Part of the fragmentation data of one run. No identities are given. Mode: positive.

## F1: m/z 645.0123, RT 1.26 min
m/z | Relative
149.0530 | 39.4
240.0013 | 24.4
331.0546 | 20.5
337.1088 | 63.8
365.1501 | 40.9
386.8976 | 21.3
431.9502 | 22.8
507.9161 | 19.7
586.0650 | 20.5
645.0172 | 100.0

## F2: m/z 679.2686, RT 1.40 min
m/z | Relative
163.0743 | 4.7
266.9115 | 4.7
337.1053 | 50.7
338.1165 | 14.8
365.0863 | 4.2
365.1382 | 100.0
366.1374 | 33.5
367.1465 | 5.2
471.9855 | 4.6
567.8571 | 4.6

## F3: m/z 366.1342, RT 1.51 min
m/z | Relative
233.0740 | 20.9
235.0988 | 11.9
243.0999 | 100.0
270.9475 | 12.7
283.0450 | 12.7
295.0993 | 17.2
347.1920 | 13.4
361.2209 | 13.4

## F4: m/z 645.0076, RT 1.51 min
m/z | Relative
149.0565 | 58.4
337.1021 | 33.1
365.1362 | 18.5
420.7968 | 23.1
428.5146 | 22.3
460.0842 | 21.5
503.2077 | 22.3
562.0242 | 24.6
597.1743 | 17.7
645.0106 | 100.0

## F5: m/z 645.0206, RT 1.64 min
m/z | Relative
149.0586 | 78.8
261.0940 | 17.2
315.1233 | 31.1
337.1076 | 59.6
338.1147 | 19.9
365.1424 | 30.5
414.0016 | 21.9
535.6580 | 19.9
603.0533 | 18.5
645.0128 | 100.0

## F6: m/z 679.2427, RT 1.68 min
m/z | Relative
225.0355 | 4.5
269.0880 | 5.6
337.1048 | 48.2
338.1077 | 11.9
365.1364 | 100.0
366.1408 | 24.4
367.1476 | 5.0
451.0461 | 8.0
551.4236 | 6.9
622.0215 | 7.2

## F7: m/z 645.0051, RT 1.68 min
m/z | Relative
149.0577 | 100.0
315.1259 | 68.4
333.1769 | 41.7
334.1057 | 44.2
337.1041 | 40.8
346.0682 | 23.3
422.7806 | 23.3
478.0114 | 22.5
494.9187 | 25.8
502.0304 | 26.7

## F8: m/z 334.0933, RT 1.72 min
m/z | Relative
149.0579 | 100.0
150.0594 | 10.1

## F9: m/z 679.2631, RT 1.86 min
m/z | Relative
149.0534 | 4.5
337.1072 | 72.8
338.1028 | 12.8
363.1909 | 5.0
365.1359 | 100.0
366.1358 | 26.5
367.1352 | 4.6
460.7273 | 5.1
540.9492 | 4.8
566.8286 | 5.3

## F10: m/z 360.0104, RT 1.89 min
m/z | Relative
105.0310 | 11.5
163.0729 | 100.0
164.0698 | 10.1
185.0889 | 5.3
232.0803 | 4.2
267.1353 | 5.7
287.0204 | 4.6
290.8846 | 5.1
295.2277 | 6.5
317.9684 | 5.7

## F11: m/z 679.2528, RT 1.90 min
m/z | Relative
318.9092 | 4.2
337.1051 | 54.6
338.1058 | 17.5
365.1368 | 100.0
366.1443 | 42.7
538.8239 | 4.0

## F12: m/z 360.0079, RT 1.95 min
m/z | Relative
105.0307 | 16.7
149.0206 | 4.3
163.0746 | 100.0
164.0793 | 14.7
261.1839 | 7.1
290.9952 | 5.3
319.8611 | 6.9
353.8661 | 4.6
356.9259 | 7.1

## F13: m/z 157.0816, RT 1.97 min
m/z | Relative
90.9683 | 10.0
93.0163 | 9.4
112.0200 | 8.5
116.9708 | 17.6
125.0014 | 28.5
130.0446 | 11.6
142.9808 | 10.0
144.9645 | 5.6
146.9498 | 9.4
157.0817 | 100.0

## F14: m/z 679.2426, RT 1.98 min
m/z | Relative
337.1052 | 37.4
338.1052 | 19.3
365.1370 | 100.0
366.1404 | 21.7
493.8185 | 4.5
622.0371 | 5.2

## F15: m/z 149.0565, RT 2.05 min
m/z | Relative
95.0805 | 1.2
105.0292 | 13.2
119.0230 | 1.2
132.0092 | 1.6
142.9843 | 1.6
149.0574 | 100.0

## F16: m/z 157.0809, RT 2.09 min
m/z | Relative
106.9878 | 18.8
116.9782 | 9.6
117.9338 | 6.1
124.9981 | 18.2
133.9753 | 9.3
134.9821 | 11.8
135.9408 | 7.7
146.9580 | 10.2
152.9946 | 7.7
157.0820 | 100.0

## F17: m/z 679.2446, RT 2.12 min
m/z | Relative
208.8799 | 4.0
320.9086 | 4.2
337.1051 | 55.6
338.1060 | 4.9
365.1343 | 100.0
366.1411 | 20.8
367.1367 | 5.9
405.0110 | 5.1

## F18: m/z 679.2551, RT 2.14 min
m/z | Relative
337.1064 | 48.5
338.1102 | 22.9
365.0929 | 6.8
365.1355 | 100.0
366.1420 | 27.3
368.1585 | 5.2
377.0501 | 5.2
407.0075 | 6.4
456.5177 | 4.9
494.9007 | 4.4

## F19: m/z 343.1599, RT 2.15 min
m/z | Relative
105.0305 | 19.0
163.0749 | 100.0
179.0829 | 6.8
226.9618 | 6.2
293.0553 | 6.0
304.1599 | 6.5
307.8867 | 7.0
331.2171 | 9.6
341.0956 | 8.1
341.2603 | 18.4

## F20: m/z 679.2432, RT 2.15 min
m/z | Relative
136.0039 | 4.5
268.0436 | 5.2
295.1369 | 5.0
337.1053 | 61.9
338.1075 | 6.2
365.1368 | 100.0
366.1478 | 17.8
367.1478 | 6.8
423.4625 | 4.9
676.1285 | 5.4

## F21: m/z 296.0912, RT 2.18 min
m/z | Relative
111.1133 | 7.6
182.0580 | 8.9
197.0271 | 12.3
217.9967 | 7.6
236.0674 | 9.8
239.2423 | 7.3
267.9807 | 7.6
268.0722 | 9.5
280.9178 | 9.5
296.0910 | 100.0

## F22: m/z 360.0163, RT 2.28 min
m/z | Relative
99.9827 | 5.4
105.0300 | 10.9
143.0840 | 4.5
163.0726 | 100.0
164.0782 | 12.7
300.9971 | 6.9
358.2656 | 5.0

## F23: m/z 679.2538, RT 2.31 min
m/z | Relative
337.1048 | 40.4
338.1032 | 11.5
365.1374 | 100.0
366.1375 | 24.7
367.1420 | 5.7

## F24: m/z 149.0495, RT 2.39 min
m/z | Relative
104.0047 | 10.8
105.0298 | 100.0

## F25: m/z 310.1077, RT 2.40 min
m/z | Relative
89.0579 | 3.0
149.0597 | 3.7
195.1250 | 3.1
210.1006 | 3.6
232.0249 | 3.1
238.0823 | 10.2
242.9722 | 3.1
251.0404 | 4.8
282.0727 | 13.6
310.1099 | 100.0

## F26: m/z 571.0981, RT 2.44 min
m/z | Relative
293.0136 | 19.9
301.0732 | 100.0
302.0759 | 19.9

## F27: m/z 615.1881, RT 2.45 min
m/z | Relative
271.0309 | 5.1
301.0721 | 15.1
337.1041 | 100.0
338.1080 | 30.4
339.1081 | 5.7

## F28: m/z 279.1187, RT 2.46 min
m/z | Relative
92.0445 | 4.5
108.0396 | 10.7
124.0840 | 36.4
149.0208 | 5.4
156.0092 | 43.2
186.0358 | 15.9
204.0445 | 100.0
205.0448 | 9.0
206.0404 | 6.2
213.1115 | 18.2

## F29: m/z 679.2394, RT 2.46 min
m/z | Relative
337.1041 | 49.8
338.1087 | 14.1
365.1360 | 100.0
366.1321 | 19.5
367.1488 | 4.8

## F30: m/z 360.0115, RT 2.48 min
m/z | Relative
105.0306 | 14.1
163.0729 | 100.0
164.0782 | 26.5
203.1286 | 5.1
233.0850 | 5.5
247.9394 | 6.4
289.0386 | 7.1
307.9728 | 6.4
328.9986 | 5.1
330.8643 | 9.3

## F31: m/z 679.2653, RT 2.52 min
m/z | Relative
337.1037 | 59.2
338.1062 | 7.4
339.1183 | 5.7
365.1366 | 100.0
366.1435 | 26.9
367.1599 | 4.9

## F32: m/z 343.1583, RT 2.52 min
m/z | Relative
105.0299 | 27.1
106.0401 | 6.3
138.0252 | 6.1
156.1017 | 5.7
163.0748 | 100.0
164.0729 | 9.6
253.0018 | 7.0
285.0389 | 5.9
288.0067 | 5.2
341.2660 | 19.2

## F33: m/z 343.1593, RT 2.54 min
m/z | Relative
105.0314 | 20.1
125.0936 | 8.2
155.0354 | 10.3
163.0735 | 100.0
164.0773 | 13.2
228.0171 | 7.7
253.9674 | 5.8
281.9499 | 7.7
284.9377 | 5.8
341.2722 | 18.0

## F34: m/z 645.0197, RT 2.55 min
m/z | Relative
125.9557 | 20.3
149.0614 | 25.4
233.0844 | 27.1
315.1218 | 100.0
316.1185 | 25.4
337.1051 | 56.7
365.1330 | 34.7
380.8260 | 21.2
487.5126 | 22.9
487.5774 | 28.8

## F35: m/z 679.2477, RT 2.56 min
m/z | Relative
337.1039 | 59.2
338.1077 | 5.3
365.1357 | 100.0
366.1388 | 27.0

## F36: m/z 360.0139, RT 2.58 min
m/z | Relative
105.0284 | 13.7
163.0723 | 100.0
164.0754 | 15.5
185.1110 | 5.4
203.0870 | 7.4
232.0769 | 6.6
281.0886 | 7.0
322.0262 | 8.8
335.0585 | 7.0
340.9954 | 6.6

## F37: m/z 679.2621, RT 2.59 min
m/z | Relative
337.1037 | 48.6
338.1032 | 9.4
365.1373 | 100.0
366.1411 | 18.4
367.1391 | 4.9
423.0033 | 5.0

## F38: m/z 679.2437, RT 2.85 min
m/z | Relative
337.1066 | 40.1
338.1103 | 16.1
365.1358 | 100.0
366.1356 | 39.1
366.2028 | 4.1
367.1505 | 9.0

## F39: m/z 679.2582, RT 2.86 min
m/z | Relative
102.0579 | 4.5
337.1063 | 57.1
338.1112 | 22.0
365.1358 | 100.0
366.1371 | 26.6
367.1474 | 7.5
388.0380 | 6.1
533.9959 | 4.9

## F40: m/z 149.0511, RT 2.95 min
m/z | Relative
105.0313 | 100.0
144.0279 | 13.4

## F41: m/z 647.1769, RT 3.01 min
m/z | Relative
149.0566 | 4.5
333.0636 | 66.9
334.0660 | 15.4
335.0609 | 9.2
337.1045 | 100.0
338.1086 | 12.1

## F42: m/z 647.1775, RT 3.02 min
m/z | Relative
333.0638 | 68.6
334.0654 | 19.2
335.0647 | 6.2
337.1048 | 100.0
338.1076 | 19.1
644.0091 | 4.4

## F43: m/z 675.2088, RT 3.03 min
m/z | Relative
163.0650 | 5.1
333.0666 | 24.6
337.1021 | 16.9
365.1373 | 100.0
366.1452 | 14.4
662.4492 | 4.0

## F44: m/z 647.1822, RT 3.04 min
m/z | Relative
333.0645 | 27.7
334.0678 | 4.8
337.1037 | 100.0
338.1115 | 7.9
644.0129 | 15.6
645.0105 | 6.7

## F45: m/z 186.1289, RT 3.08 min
m/z | Relative
77.0023 | 8.4
79.0166 | 11.8
93.0428 | 7.5
99.0599 | 7.5
127.0902 | 13.3
145.1024 | 25.1
163.1128 | 100.0
167.0244 | 9.0
181.1256 | 57.8
181.9496 | 7.8

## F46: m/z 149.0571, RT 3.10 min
m/z | Relative
105.0292 | 13.0
106.0333 | 2.0
122.0153 | 1.6
149.0583 | 100.0

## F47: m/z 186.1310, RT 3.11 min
m/z | Relative
79.0174 | 7.3
93.0292 | 6.8
97.0162 | 7.9
127.0941 | 14.4
128.9429 | 7.1
145.1031 | 12.8
163.1116 | 100.0
170.0526 | 7.1
181.1254 | 18.2
186.1283 | 34.2

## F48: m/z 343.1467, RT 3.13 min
m/z | Relative
105.0294 | 21.9
105.0647 | 6.0
123.1172 | 6.4
163.0749 | 100.0
164.0832 | 7.2
183.9544 | 5.4
215.0552 | 5.4
262.1500 | 5.6
273.0340 | 7.2
341.2694 | 15.7

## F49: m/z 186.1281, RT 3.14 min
m/z | Relative
79.0169 | 11.4
93.0335 | 9.0
108.0523 | 10.4
139.0746 | 8.6
145.1006 | 19.0
163.1114 | 85.8
169.1837 | 11.4
181.1255 | 100.0
182.1297 | 18.0
186.1314 | 46.7

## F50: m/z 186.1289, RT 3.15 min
m/z | Relative
76.9937 | 10.4
107.0509 | 14.2
127.0927 | 15.3
145.1011 | 32.5
151.0387 | 10.4
163.1145 | 100.0
164.9872 | 9.0
181.0133 | 10.4
181.1248 | 41.0
181.9454 | 8.5

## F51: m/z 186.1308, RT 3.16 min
m/z | Relative
75.0256 | 5.6
93.0324 | 6.7
127.0910 | 22.0
145.1063 | 8.2
147.0994 | 7.0
163.1132 | 100.0
174.0132 | 6.0
181.1236 | 24.7
181.9456 | 7.6
186.1306 | 34.2

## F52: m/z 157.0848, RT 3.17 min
m/z | Relative
104.9607 | 8.4
106.9905 | 6.5
111.0828 | 9.3
124.9813 | 12.1
138.0883 | 9.9
157.0817 | 100.0

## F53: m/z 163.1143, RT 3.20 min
m/z | Relative
105.0321 | 100.0
117.0691 | 32.1
128.0453 | 45.2
137.0533 | 41.7
145.1012 | 34.5
149.0600 | 72.6
151.0674 | 39.3
152.9419 | 36.9
160.0686 | 34.5
163.1117 | 58.3

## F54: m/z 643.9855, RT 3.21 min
m/z | Relative
149.0558 | 71.4
315.1205 | 44.9
334.0994 | 100.0
337.0829 | 32.6
447.1039 | 24.5
483.0218 | 24.5
486.3102 | 23.5
557.5369 | 29.6
614.5786 | 31.6
618.0742 | 27.5

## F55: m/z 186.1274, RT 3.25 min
m/z | Relative
75.0214 | 4.7
93.0044 | 4.8
93.0291 | 4.3
127.0915 | 11.7
128.9505 | 4.8
145.0976 | 5.7
163.1138 | 100.0
181.1236 | 47.5
182.1286 | 7.5
186.1273 | 15.7

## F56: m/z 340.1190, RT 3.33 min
m/z | Relative
85.0296 | 4.3
105.0329 | 4.6
163.0731 | 18.7
297.1290 | 4.4
338.1086 | 100.0

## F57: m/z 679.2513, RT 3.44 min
m/z | Relative
337.1061 | 51.8
338.1059 | 14.1
365.1364 | 100.0
366.1347 | 23.9
367.1389 | 9.8

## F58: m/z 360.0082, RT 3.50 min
m/z | Relative
105.0289 | 19.7
129.1041 | 6.0
163.0744 | 100.0
164.0804 | 6.0
200.0605 | 9.4
212.0120 | 7.7
221.1116 | 11.4
250.0860 | 6.3
302.1359 | 9.1
316.9858 | 8.3

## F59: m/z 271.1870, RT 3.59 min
m/z | Relative
160.0219 | 6.9
184.8768 | 5.2
195.0286 | 5.2
215.0844 | 7.7
217.8621 | 7.7
241.0239 | 6.9
247.0077 | 8.0
271.1887 | 100.0

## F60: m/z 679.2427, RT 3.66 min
m/z | Relative
305.1715 | 6.4
337.1034 | 51.6
337.1419 | 4.8
338.1100 | 15.7
339.1333 | 4.6
365.1371 | 100.0
366.1364 | 26.6
367.1531 | 4.3
485.0845 | 4.3

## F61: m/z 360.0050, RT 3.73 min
m/z | Relative
105.0331 | 9.9
163.0734 | 100.0
250.0815 | 13.9
283.0311 | 8.6
297.1463 | 7.7
297.9210 | 9.6
298.2656 | 7.4
315.1655 | 9.6
316.7691 | 8.0
341.0465 | 15.1

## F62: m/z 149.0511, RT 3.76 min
m/z | Relative
105.0280 | 100.0
106.0358 | 15.5

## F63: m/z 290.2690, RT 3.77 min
m/z | Relative
86.0567 | 5.2
107.0678 | 6.1
189.1259 | 4.4
204.1808 | 4.4
242.2500 | 11.3
254.0223 | 6.1
269.0319 | 5.2
271.2484 | 4.8
284.9391 | 4.4
290.2724 | 100.0

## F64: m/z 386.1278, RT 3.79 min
m/z | Relative
159.1028 | 7.7
185.9637 | 6.6
212.0297 | 6.6
229.1091 | 19.3
287.1234 | 7.7
320.1523 | 13.2
337.9547 | 9.6
375.1324 | 7.2
384.1581 | 9.4
386.1286 | 100.0

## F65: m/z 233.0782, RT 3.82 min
m/z | Relative
105.0300 | 18.4
124.0445 | 6.8
191.9686 | 4.9
207.0535 | 5.1
208.9109 | 6.8
209.0665 | 12.1
223.0212 | 5.4
225.0638 | 9.8
226.9505 | 4.4
233.0795 | 100.0

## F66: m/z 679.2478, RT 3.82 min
m/z | Relative
93.0422 | 5.0
337.1033 | 57.5
338.1056 | 18.8
365.1376 | 100.0
366.1414 | 23.7

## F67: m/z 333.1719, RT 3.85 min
m/z | Relative
149.0574 | 100.0
150.0625 | 10.4
333.1678 | 4.4

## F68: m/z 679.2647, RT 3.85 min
m/z | Relative
337.1058 | 35.9
338.1121 | 11.8
365.0861 | 5.7
365.1356 | 100.0
366.1397 | 17.1

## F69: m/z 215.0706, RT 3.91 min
m/z | Relative
113.9607 | 12.5
131.9703 | 7.7
169.9537 | 6.0
200.0334 | 15.1
203.7711 | 7.2
204.0772 | 11.5
206.0692 | 6.2
211.0032 | 7.2
212.1055 | 15.4
215.0673 | 100.0

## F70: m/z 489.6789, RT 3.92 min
m/z | Relative
268.0963 | 13.2
314.0853 | 5.0
328.1024 | 16.6
333.1140 | 25.1
342.1178 | 91.4
343.1209 | 8.8
489.6791 | 100.0

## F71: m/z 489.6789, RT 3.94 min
m/z | Relative
268.0977 | 12.4
314.0863 | 3.5
328.1024 | 13.0
333.1143 | 21.4
342.1178 | 83.9
343.1197 | 7.6
489.6788 | 100.0

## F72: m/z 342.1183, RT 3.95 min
m/z | Relative
105.0310 | 19.5
163.0736 | 100.0
184.1051 | 8.4
268.1014 | 26.2
292.0088 | 8.6
314.0827 | 13.6
319.0896 | 10.0
328.1028 | 18.1
333.1190 | 30.9
342.1145 | 85.8

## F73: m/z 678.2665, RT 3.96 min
m/z | Relative
336.1213 | 100.0
337.1082 | 28.4
338.1095 | 4.4
365.1369 | 32.5
366.1352 | 6.9

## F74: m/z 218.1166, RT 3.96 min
m/z | Relative
105.0277 | 12.9
172.9923 | 8.6
195.0541 | 13.8
204.0533 | 17.7
204.2337 | 8.4
212.1035 | 10.2
213.0713 | 13.4
215.0211 | 10.2
215.0732 | 12.0
218.1169 | 100.0

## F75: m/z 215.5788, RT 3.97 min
m/z | Relative
105.0412 | 50.9
131.9278 | 35.9
175.0963 | 45.3
180.0825 | 37.7
184.1015 | 39.6
205.0294 | 45.3
206.0645 | 100.0
209.0604 | 35.9
213.1042 | 34.0
214.0532 | 77.3

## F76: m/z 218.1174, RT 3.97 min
m/z | Relative
105.0305 | 23.3
179.0069 | 4.9
180.9230 | 5.2
194.9669 | 4.8
195.0368 | 6.5
195.0659 | 6.1
204.0649 | 16.1
215.0217 | 9.4
215.0716 | 22.4
218.1171 | 100.0

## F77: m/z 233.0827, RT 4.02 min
m/z | Relative
130.9978 | 75.7
134.8831 | 45.9
154.0542 | 100.0
176.9797 | 70.3
193.0492 | 75.7
197.1893 | 75.7
207.0116 | 59.5
215.0285 | 86.5
217.1958 | 54.1
226.8825 | 51.3

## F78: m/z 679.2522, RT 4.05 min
m/z | Relative
336.1200 | 22.3
337.1043 | 76.7
338.1044 | 13.0
339.1255 | 4.8
365.1342 | 100.0
365.2014 | 5.7
366.1402 | 23.9
378.8753 | 4.6
602.0765 | 4.8
607.3979 | 5.7

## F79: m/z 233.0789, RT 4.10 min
m/z | Relative
80.9459 | 6.9
105.0256 | 6.6
161.0224 | 5.5
175.1133 | 7.2
178.9771 | 6.4
180.0547 | 8.6
188.1047 | 5.3
209.0681 | 9.4
218.0726 | 10.2
233.0776 | 100.0

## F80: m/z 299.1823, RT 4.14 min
m/z | Relative
85.0952 | 4.1
253.1759 | 10.7
255.1505 | 4.4
259.1566 | 3.9
265.1112 | 5.0
284.1128 | 7.9
288.0479 | 6.3
289.1659 | 5.0
297.2409 | 24.3
299.1820 | 100.0

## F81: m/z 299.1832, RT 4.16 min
m/z | Relative
178.9979 | 2.7
215.1389 | 2.6
217.1693 | 4.6
240.2272 | 3.6
253.1726 | 6.9
268.0966 | 4.7
275.1087 | 3.1
297.1698 | 2.7
297.2387 | 7.6
299.1819 | 100.0

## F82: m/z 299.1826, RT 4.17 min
m/z | Relative
133.0874 | 3.5
164.9535 | 4.7
196.0268 | 3.8
211.9858 | 4.1
247.0848 | 4.0
250.8830 | 3.5
253.1903 | 5.9
254.1778 | 4.1
297.2213 | 6.9
299.1837 | 100.0

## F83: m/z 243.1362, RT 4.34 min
m/z | Relative
97.1013 | 7.5
110.0596 | 6.8
147.1160 | 5.6
185.9779 | 4.9
202.9947 | 5.4
222.0217 | 4.9
225.1090 | 6.1
226.0906 | 7.3
226.1578 | 9.2
243.1348 | 100.0

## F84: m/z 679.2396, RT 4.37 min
m/z | Relative
337.1078 | 66.0
338.1086 | 23.0
365.1372 | 100.0
366.1439 | 22.8
367.1375 | 7.3
413.2607 | 5.9
458.9283 | 5.3
510.0477 | 5.7
663.4594 | 7.0
677.4691 | 9.1

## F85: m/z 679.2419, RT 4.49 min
m/z | Relative
337.1056 | 50.2
365.1339 | 100.0
366.1346 | 23.7
403.9311 | 5.5
607.3927 | 5.4

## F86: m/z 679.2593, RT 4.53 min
m/z | Relative
337.1073 | 40.7
338.1065 | 16.3
356.8683 | 4.0
365.1360 | 100.0
366.1409 | 22.8
367.1413 | 6.9
409.8669 | 4.2
421.9161 | 4.9
663.4528 | 4.2

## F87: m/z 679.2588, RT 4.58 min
m/z | Relative
337.1045 | 53.0
338.1047 | 16.4
355.0453 | 4.4
365.1349 | 100.0
366.1386 | 19.4
367.1272 | 5.0
426.0476 | 4.0
663.4552 | 4.2
664.4482 | 4.9

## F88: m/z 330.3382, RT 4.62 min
m/z | Relative
149.0571 | 100.0
189.0882 | 6.5
223.1083 | 7.3
224.1199 | 6.3
272.1322 | 7.0
297.1865 | 6.3
312.3282 | 11.5
313.1544 | 7.0
328.3224 | 12.5
330.3417 | 62.6

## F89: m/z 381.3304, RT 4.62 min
m/z | Relative
84.9543 | 8.7
115.9629 | 10.3
176.0669 | 7.1
225.0209 | 7.4
313.1346 | 7.4
331.6682 | 8.4
331.9694 | 8.7
340.9326 | 6.8
347.2884 | 8.7
381.3319 | 100.0

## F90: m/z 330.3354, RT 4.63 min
m/z | Relative
95.0124 | 6.8
105.0252 | 6.6
131.0515 | 7.8
149.0556 | 37.7
159.1195 | 8.5
277.3484 | 8.7
305.2253 | 7.3
311.3080 | 7.1
319.2017 | 11.1
330.3369 | 100.0

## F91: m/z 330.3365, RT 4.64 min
m/z | Relative
149.0567 | 57.9
150.0566 | 4.6
189.0535 | 4.1
223.1050 | 6.5
231.0328 | 7.3
276.8796 | 4.5
278.0870 | 7.0
283.1440 | 4.3
312.3337 | 5.0
330.3353 | 100.0

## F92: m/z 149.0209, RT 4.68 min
m/z | Relative
97.0291 | 3.7
105.0311 | 14.9
121.0240 | 5.4
121.0420 | 8.2
149.0221 | 100.0

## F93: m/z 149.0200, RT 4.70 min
m/z | Relative
105.0317 | 27.6
149.0214 | 100.0

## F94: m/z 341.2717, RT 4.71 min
m/z | Relative
105.0333 | 14.2
144.9389 | 9.0
163.0735 | 100.0
271.0831 | 9.3
301.1500 | 11.7
325.2566 | 9.3
327.3764 | 7.9
339.1129 | 53.3
339.2256 | 11.2
341.2735 | 30.1

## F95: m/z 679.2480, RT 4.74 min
m/z | Relative
99.9009 | 6.8
337.1040 | 75.0
338.1158 | 8.5
339.1321 | 6.0
365.1350 | 100.0
366.1031 | 5.2
366.1413 | 32.7
367.1451 | 18.0
563.1957 | 6.4
607.4031 | 6.4

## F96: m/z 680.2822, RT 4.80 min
m/z | Relative
269.1145 | 6.0
327.2626 | 4.9
337.1046 | 61.4
338.1012 | 8.5
365.1363 | 100.0
366.1423 | 13.1
373.2661 | 5.6
384.2050 | 4.9
551.3351 | 5.8
607.3877 | 6.8

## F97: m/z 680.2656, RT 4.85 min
m/z | Relative
337.1057 | 62.9
338.1078 | 12.8
365.1360 | 100.0
366.1332 | 25.2
367.1436 | 7.8
496.2560 | 5.0
581.0557 | 4.1
608.4042 | 4.1
663.4592 | 6.6

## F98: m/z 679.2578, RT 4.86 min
m/z | Relative
337.1040 | 43.8
338.1138 | 15.2
365.1371 | 100.0
366.1438 | 22.4
558.0339 | 4.2
599.3273 | 6.0
663.4568 | 6.5
665.4476 | 4.8

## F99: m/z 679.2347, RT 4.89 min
m/z | Relative
337.1022 | 46.7
338.1075 | 10.6
339.1067 | 4.7
365.1369 | 100.0
366.0939 | 4.1
366.1435 | 23.3
367.1678 | 4.2

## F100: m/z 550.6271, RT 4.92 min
m/z | Relative
211.7643 | 9.9
237.1157 | 11.8
337.0977 | 8.6
503.6794 | 7.8
510.0262 | 6.2
515.3352 | 5.6
535.4251 | 7.5
547.3904 | 6.2
548.0319 | 6.4
550.6270 | 100.0

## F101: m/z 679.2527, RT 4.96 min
m/z | Relative
337.1037 | 69.1
338.1032 | 8.7
365.1355 | 100.0
366.1377 | 39.1
367.1456 | 5.1
441.3018 | 5.4
659.5041 | 4.0
663.4648 | 4.9

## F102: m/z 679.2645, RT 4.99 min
m/z | Relative
336.1314 | 4.4
337.1078 | 42.8
338.1137 | 12.9
364.9965 | 5.0
365.0844 | 9.3
365.1358 | 100.0
366.1387 | 20.3
368.2894 | 4.2
625.3051 | 5.6
663.4616 | 7.3

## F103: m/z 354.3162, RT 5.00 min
m/z | Relative
95.0090 | 9.7
117.0733 | 11.4
175.1287 | 11.0
295.2668 | 10.7
313.2972 | 28.4
314.2886 | 11.7
331.3055 | 100.0
332.3042 | 27.1
349.3175 | 18.1
354.3184 | 94.6

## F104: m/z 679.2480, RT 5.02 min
m/z | Relative
327.0824 | 5.3
337.0174 | 4.1
337.1047 | 44.2
338.1079 | 17.3
365.1364 | 100.0
366.1414 | 23.0
367.1363 | 7.6
607.3915 | 5.0

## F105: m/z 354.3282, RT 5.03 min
m/z | Relative
76.9993 | 15.1
101.0347 | 14.9
147.0799 | 11.4
259.1670 | 9.0
293.2657 | 10.3
313.2907 | 32.1
314.3011 | 20.2
331.3047 | 100.0
332.3048 | 17.5
349.3169 | 17.2

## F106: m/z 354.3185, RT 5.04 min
m/z | Relative
77.0013 | 13.4
117.0706 | 16.1
131.0864 | 10.2
165.0909 | 11.6
295.2683 | 9.3
311.2749 | 8.8
313.2899 | 38.3
331.3077 | 100.0
332.3086 | 17.9
354.3202 | 38.5

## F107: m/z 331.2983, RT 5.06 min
m/z | Relative
129.0508 | 14.0
149.0571 | 100.0
150.0594 | 6.3
151.0935 | 14.6
205.0140 | 7.2
213.0805 | 8.3
240.2712 | 10.3
246.9658 | 7.5
309.8820 | 9.2
329.2934 | 8.3

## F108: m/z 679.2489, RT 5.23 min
m/z | Relative
337.1068 | 55.4
337.2522 | 4.2
338.1112 | 10.6
339.1028 | 5.7
365.1347 | 100.0
366.1411 | 29.9
367.1487 | 6.2
677.4695 | 5.6

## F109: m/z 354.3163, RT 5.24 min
m/z | Relative
76.9995 | 13.8
95.0111 | 16.7
149.0958 | 8.2
295.2781 | 8.9
313.2775 | 10.3
313.2954 | 14.8
331.2997 | 100.0
332.2971 | 11.5
349.3133 | 30.4
354.3192 | 43.4

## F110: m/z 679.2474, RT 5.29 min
m/z | Relative
337.1044 | 46.7
338.1081 | 12.7
365.1364 | 100.0
366.1372 | 24.5

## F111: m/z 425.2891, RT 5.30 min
m/z | Relative
117.0876 | 9.8
199.0014 | 7.8
199.9691 | 9.8
311.2896 | 7.8
326.2708 | 8.8
365.1498 | 9.8
366.1389 | 7.2
377.0163 | 10.7
381.3383 | 8.8
425.2874 | 100.0

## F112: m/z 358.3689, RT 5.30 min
m/z | Relative
132.0685 | 9.3
169.1120 | 6.9
184.8870 | 8.6
213.0700 | 7.6
276.8076 | 6.9
315.2886 | 11.1
316.9824 | 7.3
343.2618 | 8.0
356.2873 | 17.0
358.3647 | 100.0

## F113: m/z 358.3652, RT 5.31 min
m/z | Relative
156.1770 | 6.1
163.0710 | 9.8
311.0670 | 7.2
314.3524 | 6.1
326.1143 | 6.5
333.3206 | 13.0
338.3325 | 6.1
340.3607 | 6.7
356.2882 | 10.7
358.3677 | 100.0

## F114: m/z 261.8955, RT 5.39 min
m/z | Relative
85.0981 | 77.4
142.0312 | 96.8
202.8767 | 64.5
219.1654 | 74.2
242.8585 | 77.4
251.9201 | 100.0

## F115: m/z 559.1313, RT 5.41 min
m/z | Relative
223.0650 | 5.2
225.0423 | 5.5
227.0339 | 2.8
285.0114 | 2.7
299.0683 | 3.4
357.0687 | 5.3
372.1007 | 3.7
373.0998 | 8.5
374.1143 | 3.5
559.1296 | 100.0

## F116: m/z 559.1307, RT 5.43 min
m/z | Relative
224.0615 | 2.6
225.0405 | 6.6
225.0606 | 4.7
297.0864 | 2.6
299.0812 | 2.6
357.0663 | 5.9
371.1015 | 3.0
372.1006 | 6.8
373.1001 | 13.9
559.1320 | 100.0

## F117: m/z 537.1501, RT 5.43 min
m/z | Relative
223.0634 | 26.3
285.0088 | 32.5
297.0668 | 10.4
299.0508 | 23.7
355.0732 | 100.0
356.0736 | 22.3
371.1006 | 62.8
372.1036 | 17.3
373.0972 | 24.0
489.8011 | 10.0

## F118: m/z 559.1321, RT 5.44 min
m/z | Relative
164.0712 | 5.6
218.1600 | 7.2
225.0602 | 10.4
302.0673 | 10.0
315.7844 | 5.4
355.0634 | 7.6
357.0821 | 9.0
372.1016 | 7.6
373.1022 | 11.6
559.1318 | 100.0

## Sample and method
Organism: Homo sapiens
Acquired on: maXis
Run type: standard
Data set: DrugMetabolism
